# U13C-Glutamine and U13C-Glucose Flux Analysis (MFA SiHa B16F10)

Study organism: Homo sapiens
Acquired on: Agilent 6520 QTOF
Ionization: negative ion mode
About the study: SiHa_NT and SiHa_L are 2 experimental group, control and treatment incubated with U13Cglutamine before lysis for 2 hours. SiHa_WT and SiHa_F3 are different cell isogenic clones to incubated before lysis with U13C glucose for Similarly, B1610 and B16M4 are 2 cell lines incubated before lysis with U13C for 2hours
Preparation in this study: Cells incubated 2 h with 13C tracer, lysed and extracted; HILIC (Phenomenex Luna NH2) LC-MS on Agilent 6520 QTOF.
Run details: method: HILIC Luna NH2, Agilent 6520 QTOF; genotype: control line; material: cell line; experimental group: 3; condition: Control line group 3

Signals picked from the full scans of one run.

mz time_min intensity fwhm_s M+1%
249.037 14.55 1.3e3 16 -
288.918 14.55 1.2e3 24 -
233.921 14.55 1.2e3 7 -
185.086 14.57 1.3e3 9 -
461.116 14.57 1.2e3 5 -
310.006 14.57 1.2e3 17 -
247.045 14.58 2.6e3 36 -
118.954 14.58 1.7e3 20 -
288.923 14.58 1.5e3 8 -
128.035 14.58 1.2e3 20 -
78.960 14.60 3.7e3 24 -
275.106 14.60 1.6e3 53 -
449.287 14.60 1.1e3 51 -
236.919 14.60 1.1e3 10 -
356.024 14.62 1.8e3 20 -
196.931 14.62 1.7e3 30 -
218.912 14.62 1.6e3 25 -
322.011 14.62 1.4e3 22 -
483.097 14.62 1.3e3 17 22
95.963 14.63 2.1e3 24 -
233.058 14.63 1.9e3 8 -
214.934 14.63 1.2e3 21 -
304.165 14.63 1.1e3 18 -
256.898 14.65 1.7e3 16 -
152.014 14.65 1.3e3 8 -
399.988 14.65 1.2e3 23 -
304.113 14.65 1.2e3 13 -
306.067 14.65 1.1e3 16 -
253.021 14.67 1.9e3 39 -
447.274 14.67 1.6e3 83 -
216.922 14.67 1.4e3 36 -
249.042 14.68 1.5e3 7 -
178.976 14.68 1.2e3 16 -
167.035 14.70 2.1e3 22 -
124.966 14.70 1.3e3 8 -
254.959 14.72 2.1e3 29 -
256.901 14.73 1.6e3 16 -
173.098 14.73 1.3e3 9 -
192.069 14.73 1.3e3 33 -
177.034 14.75 1.8e3 14 -
441.133 14.77 1.3e3 14 -
193.056 14.77 1.1e3 8 -
233.924 14.78 2.0e3 33 -
249.049 14.78 1.7e3 4 -
433.292 14.80 1.6e3 87 -
473.288 14.80 1.4e3 46 -
164.967 14.80 1.2e3 17 -
285.047 14.83 1.5e3 76 -
208.070 14.85 1.3e3 87 -
254.906 14.85 1.2e3 54 -
196.994 14.85 1.1e3 28 -
416.267 14.87 1.5e3 20 -
285.097 14.88 1.5e3 78 -
459.298 14.88 1.1e3 9 -
234.922 14.90 1.5e3 32 -
310.900 14.92 1.5e3 23 -
274.053 14.92 1.2e3 8 -
442.119 14.95 1.3e3 7 -
511.125 14.97 2.0e3 23 31
325.022 14.97 1.6e3 24 -
211.080 14.97 1.1e3 4 -
394.004 14.98 2.1e3 33 -
533.104 14.98 1.4e3 20 -
432.258 14.98 1.2e3 37 -
373.025 15.00 1.1e3 26 -
331.070 15.03 1.5e3 5 -
249.048 15.03 1.4e3 6 -
371.243 15.03 1.3e3 22 -
442.113 15.05 2.0e3 12 -
343.212 15.05 1.6e3 14 -
431.227 15.05 1.3e3 21 -
701.087 15.07 3.1e3 21 -
409.981 15.07 1.5e3 14 -
311.093 15.08 3.6e3 11 -
352.041 15.08 2.4e3 33 -
247.049 15.08 1.4e3 10 -
332.071 15.08 1.3e3 15 -
210.087 15.10 2.6e3 23 -
345.037 15.10 2.3e3 22 -
986.189 15.10 2.2e3 15 -
155.081 15.10 2.1e3 20 -
179.044 15.10 1.9e3 21 -
289.065 15.10 1.6e3 10 -
294.070 15.10 1.4e3 15 -
250.077 15.10 1.2e3 15 -
818.206 15.10 1.1e3 12 -
160.007 15.12 3.6e3 23 14
155.083 15.12 1.9e3 10 -
198.087 15.12 1.7e3 20 -
488.027 15.12 1.1e3 14 -
304.055 15.13 1.9e3 20 32
167.044 15.13 1.9e3 13 -
181.060 15.13 1.7e3 22 -
964.207 15.13 1.6e3 13 41
141.064 15.13 1.6e3 22 -
613.163 15.13 1.2e3 13 -
211.078 15.13 1.1e3 16 -
351.043 15.15 3.3e3 30 -
238.081 15.15 2.4e3 25 -
641.209 15.15 1.9e3 17 -
652.120 15.15 1.7e3 18 -
143.103 15.15 1.3e3 18 -
696.083 15.15 1.3e3 18 -
717.061 15.17 2.0e3 23 32
667.189 15.17 1.9e3 16 42
197.056 15.17 1.8e3 21 -
653.116 15.17 1.7e3 16 -
1008.170 15.17 1.4e3 16 45
260.089 15.18 3.8e3 22 -
659.124 15.18 3.6e3 20 -
318.077 15.18 3.4e3 25 -
346.032 15.18 2.5e3 32 -
410.050 15.18 2.2e3 19 -
146.042 15.18 1.8e3 27 -
145.061 15.20 2.0e3 24 -
153.066 15.20 1.9e3 22 -
154.028 15.20 1.6e3 22 -
262.085 15.20 1.5e3 18 -
184.108 15.20 1.5e3 22 -
310.902 15.20 1.2e3 8 -
697.081 15.20 1.1e3 22 -
704.099 15.22 1.3e3 15 42
695.079 15.23 3.7e3 23 -
682.114 15.23 3.3e3 17 39
315.181 15.23 2.3e3 24 -
409.979 15.23 1.4e3 21 -
199.071 15.23 1.2e3 19 -
275.103 15.25 1.6e3 28 -
193.056 15.25 1.5e3 41 -
127.052 15.27 1.2e3 20 -
192.059 15.27 1.2e3 8 -
723.068 15.27 1.2e3 26 -
195.041 15.27 1.2e3 6 -
250.077 15.27 1.1e3 17 -
387.997 15.28 3.6e3 37 -
295.043 15.30 3.9e3 17 -
254.960 15.30 2.1e3 37 -
391.004 15.30 1.6e3 18 -
198.963 15.30 1.1e3 9 -
375.163 15.30 1.1e3 15 -
548.147 15.32 1.1e3 17 -
243.098 15.33 1.8e3 21 -
304.058 15.35 1.5e3 11 -
447.269 15.35 1.1e3 13 -
432.262 15.35 1.1e3 51 -
258.921 15.37 2.7e3 66 -
296.044 15.38 1.9e3 11 -
267.092 15.40 3.5e3 10 19
454.111 15.40 3.3e3 26 -
254.957 15.40 1.7e3 6 -
143.108 15.40 1.1e3 7 -
214.916 15.42 1.2e3 9 -
196.993 15.42 1.2e3 14 -
254.904 15.42 1.1e3 10 -
310.898 15.43 1.7e3 23 -
285.095 15.45 1.6e3 16 -
259.124 15.45 1.2e3 18 -
325.166 15.45 1.2e3 24 -
680.162 15.45 1.1e3 10 -
684.139 15.47 1.4e3 12 -
294.895 15.47 1.1e3 21 -
247.049 15.48 1.9e3 13 -
234.923 15.48 1.8e3 18 -
275.108 15.48 1.3e3 6 -
250.074 15.48 1.1e3 10 -
330.064 15.50 2.6e3 6 -
662.155 15.50 2.3e3 13 50
253.020 15.50 1.9e3 28 -
449.288 15.50 1.3e3 14 -
157.077 15.52 3.7e3 13 -
239.059 15.52 2.9e3 16 -
273.120 15.52 2.4e3 7 -
425.021 15.52 1.2e3 15 -
220.888 15.52 1.2e3 18 -
204.913 15.53 3.2e3 24 -
292.892 15.53 2.9e3 27 -
288.063 15.53 1.2e3 11 -
395.068 15.53 1.1e3 14 -
254.901 15.53 1.1e3 15 -
371.048 15.55 3.3e3 16 -
271.098 15.55 1.7e3 45 -
667.185 15.55 1.6e3 14 46
217.099 15.55 1.3e3 7 -
377.054 15.55 1.3e3 13 -
585.035 15.57 1.6e3 14 45
275.105 15.57 1.6e3 6 -
286.912 15.57 1.5e3 30 -
157.119 15.57 1.3e3 21 -
245.113 15.58 3.7e3 23 -
265.148 15.58 2.9e3 77 -
389.079 15.58 1.6e3 11 -
208.934 15.58 1.6e3 36 -
285.099 15.60 1.4e3 12 -
270.882 15.60 1.1e3 29 -
667.191 15.62 2.0e3 15 -
450.172 15.63 2.0e3 10 25
561.075 15.63 1.7e3 21 -
173.079 15.63 1.6e3 15 -
583.063 15.63 1.1e3 15 -
188.057 15.65 3.7e3 12 -
145.060 15.65 1.8e3 19 -
159.068 15.65 1.3e3 13 -
436.157 15.65 1.1e3 12 -
279.102 15.65 1.1e3 11 -
566.109 15.67 3.0e3 12 27
130.054 15.67 2.6e3 10 -
204.055 15.67 2.3e3 6 -
562.134 15.67 1.4e3 10 -
539.093 15.68 3.4e3 20 30
190.017 15.68 2.4e3 20 -
149.037 15.68 1.5e3 16 -
260.090 15.68 1.3e3 13 -
209.026 15.68 1.2e3 12 -
588.092 15.68 1.1e3 12 -
254.074 15.68 1.1e3 6 -
131.034 15.70 1.4e3 18 -
68.052 15.70 1.2e3 18 -
577.051 15.70 1.1e3 12 -
314.016 15.70 1.1e3 10 -
544.126 15.72 2.8e3 12 -
409.948 15.72 2.0e3 25 -
293.984 15.72 1.7e3 21 -
154.087 15.72 1.5e3 11 -
283.264 15.72 1.4e3 71 -
750.127 15.72 1.4e3 19 32
444.970 15.72 1.2e3 18 -
330.983 15.72 1.1e3 18 -
405.152 15.72 1.0e3 18 -
350.034 15.73 2.3e3 19 -
253.012 15.73 1.2e3 9 -
349.978 15.75 3.9e3 25 -
176.931 15.75 2.7e3 31 -
366.989 15.75 1.7e3 21 -
271.100 15.75 1.6e3 31 -
403.055 15.75 1.5e3 11 -
129.018 15.75 1.3e3 8 -
158.928 15.75 1.2e3 16 -
371.959 15.75 1.2e3 20 -
212.031 15.75 1.2e3 9 -
253.993 15.77 3.6e3 24 -
204.052 15.77 2.0e3 8 -
524.971 15.77 1.7e3 18 -
261.008 15.77 1.5e3 17 -
425.925 15.77 1.2e3 11 -
501.031 15.78 3.3e3 14 16
518.115 15.78 1.5e3 22 -
445.051 15.78 1.2e3 15 -
237.993 15.80 2.0e3 8 -
529.042 15.80 1.6e3 24 -
843.134 15.80 1.2e3 12 47
227.201 15.80 1.1e3 57 -
487.010 15.82 3.9e3 18 24
698.046 15.82 2.2e3 15 -
425.921 15.82 1.5e3 20 -
198.918 15.83 3.7e3 18 -
865.117 15.83 3.6e3 14 27
405.975 15.83 2.8e3 27 -
887.099 15.83 2.6e3 13 28
523.012 15.83 2.3e3 14 -
925.057 15.83 1.8e3 12 29
518.960 15.83 1.5e3 21 -
387.956 15.83 1.5e3 20 -
180.909 15.83 1.4e3 15 -
325.960 15.83 1.4e3 27 -
538.987 15.83 1.3e3 17 -
670.055 15.85 3.3e3 14 23
176.934 15.85 3.1e3 21 -
714.024 15.85 2.5e3 16 -
309.982 15.85 2.4e3 27 -
345.970 15.85 1.8e3 24 -
909.080 15.85 1.7e3 13 -
333.960 15.85 1.6e3 20 -
73.028 15.85 1.6e3 21 -
241.002 15.85 1.5e3 8 -
443.950 15.85 1.4e3 16 -
947.044 15.85 1.1e3 10 -
444.058 15.87 3.5e3 15 -
903.074 15.87 1.4e3 15 -
305.050 15.87 1.4e3 9 -
365.971 15.88 3.8e3 23 -
367.947 15.88 3.7e3 20 -
423.067 15.88 1.6e3 18 -
314.000 15.88 1.5e3 7 -
693.039 15.88 1.1e3 10 -
496.977 15.88 1.1e3 22 -
736.012 15.88 1.1e3 21 -
317.976 15.90 2.1e3 27 -
138.994 15.92 1.7e3 12 -
71.015 15.93 2.0e3 27 -
315.969 15.95 1.9e3 34 -
241.145 15.95 1.1e3 24 -
265.149 15.97 1.6e3 6 -
883.064 15.97 1.4e3 13 42
381.929 15.97 1.1e3 25 -
839.091 15.98 3.3e3 13 28
861.076 15.98 2.4e3 16 48
847.117 15.98 1.8e3 16 -
116.008 15.98 1.8e3 22 -
285.099 15.98 1.6e3 6 -
867.094 15.98 1.1e3 12 -
237.994 16.00 3.3e3 26 -
235.992 16.00 2.4e3 24 -
877.049 16.00 1.4e3 12 -
637.081 16.00 1.4e3 9 -
855.066 16.00 1.2e3 15 -
845.110 16.02 1.7e3 13 -
863.087 16.02 1.1e3 11 -
804.085 16.03 3.3e3 14 -
635.093 16.05 3.8e3 6 -
494.046 16.05 2.3e3 21 -
672.029 16.05 2.0e3 19 -
656.062 16.05 2.0e3 21 -
820.056 16.05 1.6e3 12 -
880.021 16.05 1.5e3 31 -
658.075 16.05 1.5e3 10 -
657.075 16.05 1.4e3 19 -
468.128 16.05 1.1e3 21 -
564.072 16.05 1.1e3 22 -
666.013 16.07 2.7e3 20 -
826.067 16.07 1.8e3 13 32
842.042 16.07 1.7e3 14 -
241.000 16.07 1.6e3 18 -
211.032 16.07 1.3e3 6 -
809.101 16.07 1.1e3 12 -
651.060 16.08 2.4e3 21 -
536.067 16.08 1.8e3 22 -
285.094 16.08 1.7e3 8 -
641.100 16.08 1.5e3 15 -
385.047 16.08 1.1e3 11 -
592.045 16.10 2.9e3 21 -
620.112 16.10 2.8e3 15 -
132.031 16.10 1.8e3 15 -
138.984 16.10 1.7e3 5 -
590.041 16.10 1.6e3 18 -
641.096 16.10 1.5e3 20 -
111.020 16.10 1.5e3 25 -
687.997 16.10 1.2e3 15 -
638.083 16.10 1.1e3 10 -
313.981 16.10 1.1e3 11 -
652.055 16.12 3.9e3 20 -
194.938 16.12 3.2e3 21 -
316.974 16.12 2.8e3 29 -
655.061 16.12 1.8e3 15 -
177.040 16.12 1.7e3 12 -
784.146 16.12 1.5e3 17 -
318.061 16.12 1.4e3 20 -
597.062 16.13 1.8e3 18 -
193.040 16.13 1.4e3 13 -
618.540 16.13 1.1e3 8 52
649.045 16.15 2.5e3 21 -
459.039 16.15 2.3e3 16 -
600.076 16.15 2.2e3 17 -
384.986 16.15 1.9e3 21 -
282.029 16.15 1.7e3 13 -
348.087 16.15 1.7e3 28 -
674.043 16.15 1.6e3 22 -
303.536 16.15 1.6e3 20 -
243.026 16.15 1.3e3 11 -
171.065 16.15 1.3e3 23 -
654.049 16.15 1.2e3 9 -
464.049 16.15 1.1e3 20 -
463.036 16.17 2.5e3 20 -
621.122 16.17 2.1e3 23 -
275.982 16.17 1.4e3 12 -
533.079 16.17 1.4e3 20 -
157.123 16.17 1.3e3 77 -
146.039 16.17 1.2e3 15 -
378.097 16.17 1.2e3 23 -
535.039 16.18 2.6e3 18 -
529.052 16.18 2.5e3 16 -
248.044 16.18 2.4e3 10 -
603.003 16.18 2.3e3 20 -
310.901 16.18 1.8e3 10 -
669.132 16.18 1.7e3 17 -
233.042 16.18 1.3e3 9 -
396.864 16.18 1.2e3 13 -
469.041 16.18 1.2e3 24 -
284.529 16.18 1.1e3 13 -
618.123 16.20 3.5e3 24 -
194.931 16.20 3.3e3 5 -
664.117 16.20 2.3e3 20 33
312.004 16.20 1.7e3 15 -
481.100 16.20 1.4e3 21 -
285.531 16.20 1.2e3 17 -
195.998 16.20 1.2e3 21 -
312.994 16.20 1.1e3 7 -
171.006 16.22 3.5e3 16 -
215.973 16.22 3.3e3 18 -
287.538 16.22 2.4e3 15 -
389.985 16.22 1.9e3 15 -
712.999 16.22 1.5e3 14 35
675.033 16.22 1.1e3 13 -
304.058 16.23 1.6e3 16 -
696.030 16.23 1.1e3 19 -
726.025 16.23 1.1e3 13 -
706.990 16.25 2.0e3 12 -
388.050 16.25 1.9e3 7 -
271.982 16.25 1.3e3 14 -
545.031 16.25 1.2e3 11 -
259.921 16.25 1.1e3 16 -
